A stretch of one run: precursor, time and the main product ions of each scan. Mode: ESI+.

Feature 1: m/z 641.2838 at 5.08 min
135.1144 13
153.0847 9
189.1145 14
227.0591 19
227.1226 50
232.0277 12
245.0627 9
263.0825 22
319.1987 11
321.0230 10
331.1015 12
391.1443 9
438.1993 12
453.1829 36
472.2079 13
509.0296 9
541.1813 12
602.0271 10
638.4028 12
638.7750 11
638.8926 11
641.2834 100

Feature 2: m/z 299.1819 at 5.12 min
97.0989 6
137.0576 8
171.0683 13
179.0642 7
213.0086 6
229.0285 6
229.1218 7
249.0673 6
254.9590 5
264.9944 5
272.2211 7
275.1480 7
283.1689 5
285.1009 10
292.9711 5
297.2522 10
297.2891 5
299.1825 100

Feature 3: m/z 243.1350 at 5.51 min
195.9309 5
201.9833 6
220.9957 7
243.1353 100

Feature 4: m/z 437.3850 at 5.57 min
125.0945 5
155.0856 7
157.0838 6
157.0965 7
158.0995 8
177.1105 7
200.1361 6
217.1262 6
268.9576 5
288.9330 6
349.0015 6
368.0978 5
399.0417 5
399.1028 9
413.9930 6
416.1211 5
416.9671 6
424.0350 6
430.1774 6
435.3221 19
435.3713 11
437.3863 100

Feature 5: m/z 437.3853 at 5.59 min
119.9865 6
132.9888 5
139.0843 4
157.0958 25
158.0981 6
189.0049 7
198.1234 5
229.1905 5
255.0063 5
257.0772 5
273.0749 6
273.1002 7
273.1354 8
287.0793 5
326.3232 5
329.2030 6
361.1038 7
394.2914 5
395.0795 6
408.2083 6
435.3260 17
437.3831 100

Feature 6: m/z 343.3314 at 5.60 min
85.1027 7
88.0735 7
90.9697 8
130.9952 4
136.9205 5
191.0699 7
197.1526 9
228.1033 5
233.0543 4
244.1273 4
260.0714 5
275.0876 8
275.9819 5
282.2780 100
283.2863 30
295.0892 6
303.0670 5
318.9947 6
324.1857 5
326.2969 6
341.2587 4
343.3353 99

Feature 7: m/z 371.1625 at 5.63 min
147.1213 7
153.0898 8
173.0108 7
177.0967 7
228.9345 8
229.0024 7
290.2541 7
303.9516 7
311.0285 7
311.9387 9
325.1610 7
328.2079 7
329.9847 9
335.9685 7
344.7057 9
349.0025 26
350.1078 9
358.0070 15
367.0071 7
369.0212 7
371.1639 100

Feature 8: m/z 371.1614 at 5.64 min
130.0332 10
134.0943 11
162.9540 14
233.0410 14
247.9315 10
289.1459 9
294.1863 9
306.2040 9
327.9954 9
341.0274 16
347.9990 15
348.7473 10
349.0025 59
349.1753 17
351.9575 12
352.2936 9
357.2783 10
358.0048 24
360.0136 13
369.2592 18
369.3128 21
371.1605 100

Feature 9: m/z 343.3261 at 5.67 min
81.0708 5
88.0743 4
95.0156 5
98.9728 5
190.9615 10
194.1288 5
202.8654 5
230.0309 6
247.1760 5
256.0856 5
256.2626 6
266.9660 5
278.1817 5
281.1256 5
282.2785 100
283.2819 22
284.2892 4
326.3063 32
327.2823 5
327.3068 12
335.2088 4
341.2633 6

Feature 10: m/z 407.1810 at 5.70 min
133.0638 7
135.0791 6
148.9337 7
181.0437 6
187.0209 6
188.0304 8
190.1292 11
251.0936 8
293.2200 9
295.0206 9
316.1450 6
338.9944 6
365.0049 6
366.1782 9
375.6814 6
391.1616 7
394.7717 6
398.6672 7
405.1725 9
405.2130 6
405.2635 7
407.1805 100

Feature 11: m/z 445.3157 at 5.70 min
109.0286 7
163.0059 8
166.0814 12
191.0241 12
209.0270 7
222.9747 8
240.9800 7
247.2438 8
262.1161 9
268.9389 10
276.0930 9
303.1051 7
312.8618 8
337.2065 7
355.7316 8
361.1986 7
401.1761 13
411.1757 10
419.1793 41
437.1904 20
442.1910 21
445.3143 100

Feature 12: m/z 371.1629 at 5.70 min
81.0706 7
97.1012 6
120.9763 5
220.8668 6
243.9398 5
255.9359 6
259.1059 6
261.0954 6
298.1661 6
311.9486 6
318.0003 8
327.0901 5
327.2487 6
327.9629 5
327.9970 8
330.6657 7
336.0043 6
345.1902 5
347.0887 6
348.7342 5
348.9978 5
371.1633 100

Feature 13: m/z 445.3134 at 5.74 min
82.9417 8
85.0615 7
133.0626 11
147.1136 7
159.0208 10
202.9582 8
227.0177 8
241.9839 7
277.0079 8
322.8932 9
327.2679 8
363.9450 8
396.7394 8
401.1643 22
402.1381 7
410.1803 11
412.6719 8
419.1786 40
437.1880 16
442.2003 12
443.3047 7
445.3164 100

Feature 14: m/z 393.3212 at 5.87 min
124.0408 6
152.0659 7
153.1409 6
188.0901 6
188.1130 6
196.0922 6
201.1713 7
247.0517 7
255.1617 8
280.9472 7
281.3040 9
282.1391 8
282.2841 7
290.1326 6
316.0129 10
321.2275 9
347.1761 6
348.2003 10
349.2727 9
391.1452 9
391.1945 8
393.3220 100

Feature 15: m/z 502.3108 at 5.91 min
116.0526 11
199.1241 14
222.9746 16
258.9981 16
298.0959 14
307.2625 32
341.2080 11
342.3014 14
362.7104 11
379.1592 14
397.1721 24
415.1809 30
433.1953 70
434.1958 13
451.2081 52
456.2096 62
457.2101 11
458.2094 14
475.2229 19
476.7820 12
499.7995 27
502.3115 100

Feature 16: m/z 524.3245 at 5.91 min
83.0701 9
89.0586 10
115.0720 7
139.0832 9
167.0850 9
225.0939 9
266.0210 7
338.2748 10
342.9953 8
409.1862 6
410.1241 6
422.0906 8
426.2463 6
459.8715 7
468.1176 6
470.0477 7
470.8730 8
475.2105 6
508.3634 8
512.9432 7
521.3306 7
524.3234 100

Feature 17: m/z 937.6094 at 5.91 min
234.9661 11
251.0776 6
325.3134 7
435.0306 7
493.3060 9
542.1893 7
544.2084 8
563.2921 7
586.2612 8
588.1966 11
622.0309 10
636.0351 7
715.0157 7
715.6833 7
735.1045 8
772.1252 8
801.3973 7
810.8682 9
863.7434 7
915.1766 8
934.6003 8
937.6031 100

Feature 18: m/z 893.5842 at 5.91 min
107.0829 7
213.0146 6
234.9442 6
277.0876 10
291.2004 7
325.3273 6
369.2336 6
373.2130 6
389.0378 8
431.1376 6
475.3424 8
481.1250 6
506.9604 8
528.1493 7
562.3848 8
564.6312 9
677.2631 8
682.8441 11
714.6971 6
753.0697 7
878.9434 8
893.5789 100

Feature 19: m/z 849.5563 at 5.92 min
85.0950 8
317.1962 6
328.2781 8
358.9931 7
383.0392 7
432.0244 7
536.1009 6
555.3325 7
597.0084 6
643.0240 6
664.4271 6
665.4329 6
666.4508 6
676.1901 7
766.3793 6
770.9897 9
806.7467 9
809.5247 7
828.0711 7
845.5092 7
847.4342 7
849.5452 100

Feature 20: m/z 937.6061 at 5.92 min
198.9384 6
259.1541 8
261.0336 9
261.0694 6
267.1212 6
303.0133 7
320.0866 8
337.2031 7
346.2116 8
346.8796 9
457.9792 6
502.9936 6
514.8975 6
524.8264 6
598.4932 7
606.6388 6
703.9199 6
742.4543 6
767.3764 6
783.1674 7
881.5350 7
937.6039 100

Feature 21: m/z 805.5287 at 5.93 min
131.0843 6
151.0161 7
177.1037 6
182.0823 5
233.0759 5
242.9733 5
297.6840 6
301.1587 5
323.0404 5
336.0544 5
354.9964 7
397.1768 8
487.0775 6
659.0742 5
691.4155 5
699.3763 8
706.4648 7
733.6162 5
736.5604 7
802.4984 6
803.4818 5
805.5323 100

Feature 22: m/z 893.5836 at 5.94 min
136.9217 4
161.0177 5
264.2458 6
302.1063 5
307.2625 5
334.1342 4
395.1813 5
410.3635 5
427.2876 5
436.1960 7
451.3373 6
458.7390 6
498.3041 5
524.0344 5
573.3712 11
685.9432 4
695.2962 4
728.5032 5
830.2932 5
860.1115 5
891.5578 5
893.5848 100

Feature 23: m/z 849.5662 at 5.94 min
253.9656 7
267.0802 5
324.9825 5
376.0433 5
411.3062 5
421.2062 4
455.2740 7
465.2763 6
469.1000 6
530.6778 5
565.7153 6
601.7109 5
607.1461 5
622.0293 4
632.0198 6
691.0499 6
746.2700 5
781.2195 5
791.1615 7
810.0941 4
826.2865 4
849.5543 100

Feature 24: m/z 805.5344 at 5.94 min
100.9498 6
185.1276 7
238.8608 6
264.0997 6
277.0055 6
433.1698 6
435.0312 9
444.2480 6
502.9271 5
529.0693 6
554.0950 6
587.3833 6
617.8892 6
673.0506 7
679.0923 5
699.3800 5
713.4106 5
785.4671 5
801.3858 6
801.4567 6
803.4557 6
805.5302 100

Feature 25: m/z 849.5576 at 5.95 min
137.1472 6
184.0850 7
307.2692 7
309.1904 7
385.1631 6
473.2233 7
522.0844 6
527.8607 7
529.0742 7
593.0553 7
607.9809 6
662.3232 7
666.4036 7
684.6101 9
691.3862 6
734.3451 6
757.2820 8
760.3416 6
818.2847 6
828.3217 8
847.5477 6
849.5512 100

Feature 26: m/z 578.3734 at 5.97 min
90.0625 8
102.0645 8
117.0119 7
133.0952 7
159.0807 9
168.1049 10
177.1098 9
190.1102 9
237.1015 9
298.0117 7
303.0873 7
309.1981 7
333.2146 10
375.1907 15
417.2277 10
432.9753 8
479.2808 7
515.5797 10
553.1281 10
557.2952 9
565.9653 7
578.3654 100

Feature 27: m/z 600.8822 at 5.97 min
89.0642 19
102.0704 20
124.0804 11
133.0842 20
162.1208 13
170.9963 14
193.1147 14
199.1288 13
213.2212 13
221.1393 12
277.1589 10
329.1970 18
351.1018 12
371.2415 16
433.1947 13
466.2518 10
579.8916 11
598.2884 27
598.3979 11
598.8668 11
599.3633 12
600.8793 100

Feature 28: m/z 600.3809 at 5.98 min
133.0841 10
157.0123 9
164.0443 7
175.0280 9
177.1153 7
222.1431 7
227.2001 6
231.0488 7
367.1946 7
387.6766 7
419.2273 9
433.1894 7
454.5356 8
461.6732 9
479.9561 9
481.3820 7
541.2047 7
556.3409 7
564.4069 7
597.3679 7
598.3792 7
600.3754 100

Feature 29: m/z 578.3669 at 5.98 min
85.1012 7
103.0740 9
107.0678 9
149.1257 9
155.0978 13
159.0016 7
195.1346 9
211.1012 8
243.1502 8
277.0954 10
370.9931 11
391.1009 7
406.0747 7
483.2914 11
524.0492 9
545.8920 14
547.7179 7
553.1098 7
557.3000 7
575.3444 11
575.8713 21
578.3627 100

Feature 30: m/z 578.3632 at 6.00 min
89.0587 15
127.1318 6
133.0858 16
155.0993 9
156.9900 6
177.1050 11
210.9385 8
222.9730 8
265.1570 6
283.2115 9
302.9263 6
309.2348 6
342.1252 8
371.2278 6
487.1844 6
496.1903 7
553.3300 6
562.3939 10
567.3710 6
575.3732 10
575.8525 13
578.3636 100

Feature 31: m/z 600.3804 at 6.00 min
99.1191 7
133.0872 11
154.8883 5
168.1789 6
177.1146 7
199.1309 6
222.1433 5
243.1803 5
287.1723 7
320.1754 7
380.1670 5
389.2960 8
403.1899 5
519.2624 5
543.3257 5
546.6665 5
577.4741 5
597.3578 9
597.9075 6
598.3742 7
598.4597 5
600.3790 100

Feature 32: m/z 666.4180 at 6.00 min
95.0831 8
97.1018 8
127.0911 7
173.1219 7
177.1131 6
221.1407 9
254.1427 7
257.2411 6
263.0859 6
289.2250 7
298.1641 6
329.3926 8
341.1588 8
360.2474 7
385.1928 6
386.1560 10
419.1138 7
578.2345 7
612.2989 10
652.2043 6
663.4172 8
666.4167 100

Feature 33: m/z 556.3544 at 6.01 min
80.0537 8
124.0821 7
146.0991 7
177.1113 15
193.1351 6
210.1220 8
221.1395 6
227.1333 6
242.2796 6
276.1483 9
309.1942 7
338.0753 8
420.1591 7
431.1791 9
445.1514 8
447.1489 8
518.0242 9
553.8621 11
554.3357 11
554.6666 11
554.8525 7
556.3531 100

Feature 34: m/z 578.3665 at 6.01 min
87.0439 6
89.0548 8
91.0743 5
133.0834 7
155.0985 7
177.1114 12
222.1419 5
233.1274 8
247.1178 5
249.0651 6
249.1891 5
287.1729 6
323.8049 5
332.1658 5
469.7384 5
494.2982 5
542.8129 5
554.3118 6
575.3430 9
575.8885 10
576.3995 6
578.3660 100

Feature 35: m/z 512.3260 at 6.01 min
124.0788 5
124.1080 8
133.0874 8
161.1331 7
166.0850 6
173.1241 7
177.1160 5
254.1621 9
265.1773 7
345.3188 5
380.7010 5
397.2469 6
428.2299 5
465.2320 7
471.2550 6
487.1918 6
488.4623 6
503.3114 6
508.9746 6
509.3134 15
509.5747 6
512.3215 100

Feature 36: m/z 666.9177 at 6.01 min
83.0776 25
89.0595 73
143.1073 25
167.0214 26
170.2024 34
199.1251 38
223.1370 28
270.0795 29
301.2747 27
325.3175 24
330.1928 36
337.1962 25
395.7385 50
403.2294 30
471.1544 33
552.3427 27
609.1343 27
655.4388 25
656.9622 29
663.6666 38
663.9073 39
666.9277 100

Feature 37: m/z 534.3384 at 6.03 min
81.0655 6
89.0579 14
91.0556 10
99.1140 10
133.0868 22
177.1109 13
219.1110 6
221.1335 6
226.1499 7
332.8728 6
375.1967 6
379.6800 7
394.1246 6
436.2074 7
490.6561 7
495.0399 6
519.6227 8
523.3439 6
526.2722 7
531.3286 9
532.3596 6
534.3381 100

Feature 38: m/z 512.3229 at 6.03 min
89.0616 6
96.0903 8
99.1138 6
199.1157 7
221.1421 6
242.2838 6
257.2645 6
308.0621 8
312.1710 6
340.2199 5
366.1536 7
416.1839 6
421.0240 7
425.7274 7
433.2019 6
438.1972 6
468.3456 8
475.3024 6
496.4454 5
509.3175 10
509.9438 7
512.3248 100

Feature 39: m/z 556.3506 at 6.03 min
89.0583 13
117.0862 7
124.0845 8
133.0867 15
171.1000 6
177.1135 11
221.1381 12
228.9754 7
235.1517 9
272.1936 6
334.9366 6
337.2232 6
411.2361 8
470.0898 7
505.2099 6
531.6603 8
534.2892 7
545.8699 14
553.3339 15
553.8428 8
554.3536 6
556.3560 100

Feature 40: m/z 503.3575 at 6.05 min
89.0604 6
196.0829 5
276.1327 4
277.0056 15
305.1505 4
322.3549 4
324.0115 4
379.1486 5
385.1818 6
397.1757 13
415.1830 21
417.1787 4
433.1967 14
434.1999 6
435.2024 7
439.1998 5
451.1976 15
452.2030 4
453.2136 6
456.2097 10
458.2072 7
503.3546 100

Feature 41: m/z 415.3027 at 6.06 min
167.9875 3
211.1321 3
213.1622 4
228.9980 4
246.1895 3
282.2921 3
295.2011 2
300.8990 3
310.9348 3
313.2188 4
318.6601 4
337.2126 3
357.1239 2
413.2023 4
413.2874 5
415.3057 100

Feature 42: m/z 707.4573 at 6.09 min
111.0786 3
162.1315 3
219.0648 2
299.2273 3
302.2824 3
344.1165 3
352.3059 3
357.1573 2
378.1715 3
430.3101 3
453.1288 3
511.8611 3
523.2665 3
528.7404 2
537.3542 3
557.1121 3
617.8215 3
644.0120 10
689.2810 3
702.6381 3
703.1659 3
707.4586 100

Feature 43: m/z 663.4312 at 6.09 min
117.0906 3
133.0865 3
187.0432 3
199.1241 3
210.1124 3
233.0732 4
243.1584 4
245.0646 4
310.0137 4
380.1646 3
426.7480 3
433.1898 3
465.2942 3
466.2593 3
487.7335 5
533.2112 3
632.5897 3
655.3517 3
656.4244 4
661.4440 6
661.7946 3
663.4325 100

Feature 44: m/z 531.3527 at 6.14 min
97.0999 4
123.0829 4
204.0194 5
211.0962 4
231.0599 5
240.1290 5
257.1902 5
269.0771 4
313.2046 4
321.1130 4
371.2302 5
378.3507 5
387.2413 7
445.2625 5
479.2085 5
502.9637 5
508.0302 4
513.3459 5
529.2671 5
529.3282 5
529.3740 11
531.3476 100

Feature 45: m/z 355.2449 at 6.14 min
117.0705 6
153.0429 4
192.1894 5
219.0202 4
270.0977 4
287.1604 3
308.9036 4
313.2714 5
319.1442 3
321.1405 5
322.9792 4
331.3004 7
332.3063 4
338.9640 6
353.1933 3
353.7218 6
355.2476 100

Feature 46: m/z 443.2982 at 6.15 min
85.1026 3
140.9629 3
164.1117 4
177.0213 4
210.1148 2
219.0533 3
227.1149 3
247.9727 3
262.1126 2
283.2034 3
290.8950 3
305.1207 2
364.3217 2
382.3457 3
385.1660 3
405.0069 3
409.4839 2
430.0567 4
441.2157 2
441.2523 3
441.3167 10
443.2964 100

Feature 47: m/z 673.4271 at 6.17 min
133.0832 17
168.1104 5
221.1419 5
234.1518 5
240.0752 5
250.0442 5
268.9925 6
332.0605 6
338.6584 7
345.2387 5
428.2555 5
439.4878 5
448.3188 8
508.1711 5
594.6023 5
614.3824 5
626.7204 5
640.9943 5
662.4257 7
670.4098 9
670.9210 10
673.4233 100

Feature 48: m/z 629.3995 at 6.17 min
91.0732 7
117.0888 7
133.0829 7
155.0952 6
161.0546 10
231.0907 9
243.1474 11
276.1647 7
333.1764 7
424.2942 7
425.2484 7
433.1949 8
448.2616 7
489.2384 7
520.6248 8
539.3225 6
567.4889 8
626.3826 10
626.8837 7
626.9364 7
627.4264 7
629.3990 100

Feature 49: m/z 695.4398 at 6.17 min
87.0440 6
99.1203 5
124.9980 7
133.0849 5
161.1239 5
177.1130 12
245.1345 7
275.0728 7
359.2192 5
379.2461 6
387.2439 8
417.1805 6
437.2578 6
441.1672 6
485.3560 6
675.1020 5
691.7567 5
692.4243 9
692.9485 15
693.3695 10
693.4828 46
695.4326 100

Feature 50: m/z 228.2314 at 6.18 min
86.0553 7
109.0972 8
112.9935 7
130.1232 7
141.0227 7
151.1538 7
157.0083 6
183.1015 10
184.1718 6
197.1045 9
200.9692 5
205.1506 6
207.1271 6
208.1106 7
208.9547 6
209.1620 7
212.1211 9
216.1861 6
225.0840 11
228.2335 100

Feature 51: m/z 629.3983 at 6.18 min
89.0591 6
113.1234 4
133.0873 5
149.0967 3
155.0992 7
177.1110 3
199.1239 8
301.0964 4
326.7734 3
452.0401 3
490.7510 4
494.8034 3
525.1436 3
537.5225 3
541.1307 5
548.3218 3
587.5466 4
596.4053 4
618.3891 4
626.3461 4
626.9177 6
629.3947 100

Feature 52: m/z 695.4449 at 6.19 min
87.0442 4
127.1515 4
177.0910 6
177.1117 6
190.1408 5
221.1382 8
265.1207 4
305.9293 5
345.7463 5
353.3073 4
403.2393 4
445.4496 4
521.3278 4
550.0010 4
617.3904 4
683.5917 4
692.2504 4
692.4670 4
692.9073 6
692.9981 5
693.4749 41
695.4366 100

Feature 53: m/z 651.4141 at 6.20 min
89.0585 7
90.0616 2
133.0862 4
177.1105 4
184.0742 2
190.1354 2
201.1006 2
221.1395 2
225.1127 2
232.1347 2
265.1605 2
271.2620 3
313.0728 2
423.3209 2
553.0510 2
559.1176 2
586.8582 3
617.3732 2
648.3012 3
648.9277 10
649.4401 11
651.4114 100

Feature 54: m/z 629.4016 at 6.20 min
89.0580 5
117.0901 6
133.0873 5
177.1132 3
183.0995 3
199.1408 5
221.1380 7
243.1499 5
263.1443 4
287.1875 7
309.1762 3
493.0431 3
516.3193 4
587.2471 4
623.5083 4
626.0425 3
626.3898 5
626.4684 5
626.8915 5
626.9223 6
627.4100 15
629.3983 100

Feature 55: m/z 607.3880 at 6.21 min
80.0522 3
85.0984 2
89.0561 2
90.0617 2
99.1162 2
133.0853 3
135.0849 2
155.0964 2
177.1140 4
199.1272 3
221.1377 3
243.1579 3
309.1876 2
375.1955 2
489.3352 2
505.7922 3
596.9004 2
604.3785 4
604.9081 11
605.3387 2
605.4197 8
607.3845 100

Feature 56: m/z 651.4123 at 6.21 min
89.0556 8
113.1356 3
127.1460 3
133.0811 3
177.1111 5
183.2145 3
221.1331 3
231.1379 3
243.1478 3
265.1642 5
267.9387 3
276.1528 4
440.9321 3
463.2973 3
518.6274 6
615.3703 3
640.9326 3
648.4071 6
648.9222 8
649.4323 6
649.4665 4
651.4129 100

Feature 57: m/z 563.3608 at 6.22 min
85.0640 3
87.0412 4
89.0596 7
111.0706 3
133.0853 9
155.0972 4
177.1129 9
199.1252 4
210.1158 4
221.1384 4
238.0598 3
241.0368 3
345.7479 3
529.2421 3
552.3651 3
553.0442 4
559.6907 3
560.0132 4
560.3486 5
560.8572 15
561.3947 9
563.3589 100

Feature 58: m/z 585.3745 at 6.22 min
89.0585 12
133.0850 15
155.0981 5
177.1076 10
179.1814 3
188.1023 3
188.9746 2
195.1241 3
199.1241 2
234.1582 3
265.1551 3
279.1085 3
283.1799 4
414.1935 3
482.9698 3
484.2852 3
489.2920 3
546.0970 3
582.3517 6
582.8936 5
583.3925 9
585.3686 100

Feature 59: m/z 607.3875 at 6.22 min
113.0607 1
124.0782 2
133.0858 9
177.1116 5
199.1302 4
215.0947 1
221.1377 2
254.1367 1
265.1663 2
292.9229 1
323.2260 1
354.1487 1
365.7812 1
444.3750 1
551.0580 1
596.3967 5
604.3624 2
604.3952 2
604.8998 8
605.4171 13
605.6830 1
607.3849 100

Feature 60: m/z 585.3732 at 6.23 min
85.0992 3
128.0579 3
133.0868 10
155.0982 3
166.0873 3
188.1028 3
208.0519 3
233.0450 3
243.1484 5
265.1602 3
304.1176 3
307.1790 3
315.2888 3
489.1342 3
494.3287 3
556.9823 3
574.3862 4
582.3234 4
582.3639 8
582.8869 5
583.3848 10
585.3710 100

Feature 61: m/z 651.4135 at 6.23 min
99.1151 3
133.0879 3
161.1204 2
177.1131 5
183.1366 2
199.1247 5
221.1133 2
221.1401 2
225.1581 2
227.2363 3
243.1589 3
254.1411 3
265.1652 2
276.0660 2
483.2941 2
639.3704 3
641.1412 2
648.4056 4
648.9306 14
649.4357 12
649.5246 2
651.4106 100

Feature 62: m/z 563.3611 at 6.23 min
85.0988 5
89.0595 10
117.0810 2
133.0829 4
144.0744 2
177.1095 6
245.0686 2
265.1665 4
287.1758 3
381.2393 2
417.7440 2
445.2620 3
469.9887 2
473.3043 2
549.9836 2
552.3734 4
559.1456 2
560.1886 2
560.3511 6
560.8547 3
561.3849 8
563.3589 100

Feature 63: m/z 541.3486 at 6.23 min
80.0530 6
89.0589 7
117.0921 6
166.0934 3
177.0759 3
177.1161 11
221.1407 5
227.2384 4
232.1398 4
243.1525 5
287.1419 5
293.1314 3
403.3118 3
439.2469 3
460.7681 3
461.5228 3
515.6240 3
517.0569 3
538.3265 9
538.8418 4
539.3604 12
541.3478 100
